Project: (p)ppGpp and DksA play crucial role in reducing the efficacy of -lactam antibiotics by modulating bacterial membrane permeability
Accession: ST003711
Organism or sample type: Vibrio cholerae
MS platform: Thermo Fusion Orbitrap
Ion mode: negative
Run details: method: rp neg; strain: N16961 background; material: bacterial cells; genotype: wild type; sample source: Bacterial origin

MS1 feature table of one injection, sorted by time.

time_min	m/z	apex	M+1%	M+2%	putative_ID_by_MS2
11.51	660.461	9.0e5	37	8
11.51	492.310	8.8e4	29	-
11.51	659.466	4.7e4	-	-
11.54	728.449	6.7e4	-	-
11.54	730.503	4.9e4	46	-
11.54	774.538	4.6e4	21	-
11.57	475.175	5.5e4	-	-
11.60	645.450	1.0e5	-	-	PA 32:1, C35H67O8P [M-H]-
11.63	381.232	3.3e5	20	3
11.63	747.519	3.2e5	47	11	PG 34:1, C40H77O10P [M-H]-
11.63	407.187	2.6e5	22	-
11.63	773.534	1.0e5	-	-	PG 36:2, C42H79O10P [M-H]-
11.63	574.423	7.8e4	27	-
11.63	621.522	6.8e4	48	-	C37H69N2O5-
11.63	469.158	4.3e4	23	-
11.63	424.178	3.6e4	-	-
11.63	397.159	3.3e4	-	-
11.66	116.928	3.0e5	-	-
11.66	100.933	2.9e5	-	-
11.66	226.995	5.1e4	-	-
11.66	721.504	4.9e4	42	-
11.66	131.944	3.8e4	-	-
11.66	101.934	3.4e4	-	-
11.69	509.289	1.0e6	26	4
11.69	130.944	3.2e5	-	-
11.69	116.921	5.7e4	-	-
11.69	577.276	5.6e4	32	-
11.69	321.220	3.8e4	-	-
11.72	745.503	4.9e5	42	-	PG 34:2, C40H75O10P [M-H]-
11.72	716.524	3.2e5	-	-
11.72	132.923	8.6e4	-	-
11.72	632.430	4.6e4	41	-
11.72	99.926	3.4e4	-	-
11.72	744.556	3.4e4	-	-
11.75	115.921	5.1e5	-	-
11.78	158.978	1.9e5	-	-
11.78	425.258	9.8e4	22	-
11.78	226.966	8.2e4	16	-
11.78	144.923	6.5e4	-	-
11.78	194.989	5.1e4	-	-
11.78	294.954	4.1e4	-	-
11.78	117.928	3.5e4	-	-
11.81	174.956	1.4e6	3	1
11.81	242.944	3.8e5	4	2
11.81	304.914	1.5e5	6	-
11.81	649.553	1.1e5	43	10
11.81	160.842	1.0e5	-	-
11.81	372.902	9.2e4	-	-
11.81	146.961	7.6e4	-	-
11.81	288.937	5.6e4	-	-
11.81	130.992	3.9e4	-	-
11.84	310.931	1.8e5	6	-
11.84	164.927	1.4e5	-	-
11.84	162.839	8.8e4	-	-
11.84	110.976	6.4e4	-	-
11.84	508.877	5.1e4	-	-
11.84	300.902	4.6e4	-	-
11.87	191.946	1.5e5	-	-
11.87	378.919	1.3e5	8	-
11.87	440.889	9.2e4	-	-
11.87	232.915	6.0e4	-	-
11.87	446.906	5.8e4	-	-
11.87	174.827	5.1e4	17	77
11.87	166.924	4.4e4	-	-
11.90	174.829	1.1e5	-	-
11.90	576.864	3.7e4	-	-
11.93	170.833	5.0e5	6	51
11.93	168.836	3.3e5	-	-
11.93	259.934	8.0e4	-	-
11.93	180.862	6.6e4	-	-
11.93	136.872	6.3e4	-	-
11.93	178.865	5.8e4	-	-
11.93	134.875	5.1e4	-	-
11.93	368.890	5.0e4	-	-
11.93	327.921	4.7e4	-	-
11.96	195.855	4.3e4	-	-
11.99	119.947	1.1e5	-	-
11.99	197.852	4.5e4	-	-
11.99	215.922	3.6e4	-	-
11.99	154.933	3.3e4	-	-
12.02	238.932	4.2e4	-	-
12.02	198.923	3.5e4	-	-
12.05	395.909	4.1e4	-	-
12.11	306.919	3.4e4	-	-
12.17	514.893	3.5e4	-	-
12.23	316.948	8.2e4	-	-
12.23	384.936	4.1e4	-	-
12.26	248.961	1.5e5	5	-
12.26	128.959	6.0e4	-	-
12.32	180.973	2.0e5	-	-
12.35	230.956	5.5e4	-	-
12.35	152.978	4.3e4	-	-
12.43	128.959	4.5e4	-	-
12.58	145.931	3.4e4	-	-
12.61	128.959	3.7e4	-	-
12.64	192.993	4.7e4	-	-
12.67	132.868	8.6e4	-	-
12.76	128.959	3.9e4	-	-
12.82	119.947	6.5e4	-	-
12.82	96.969	3.9e4	-	-
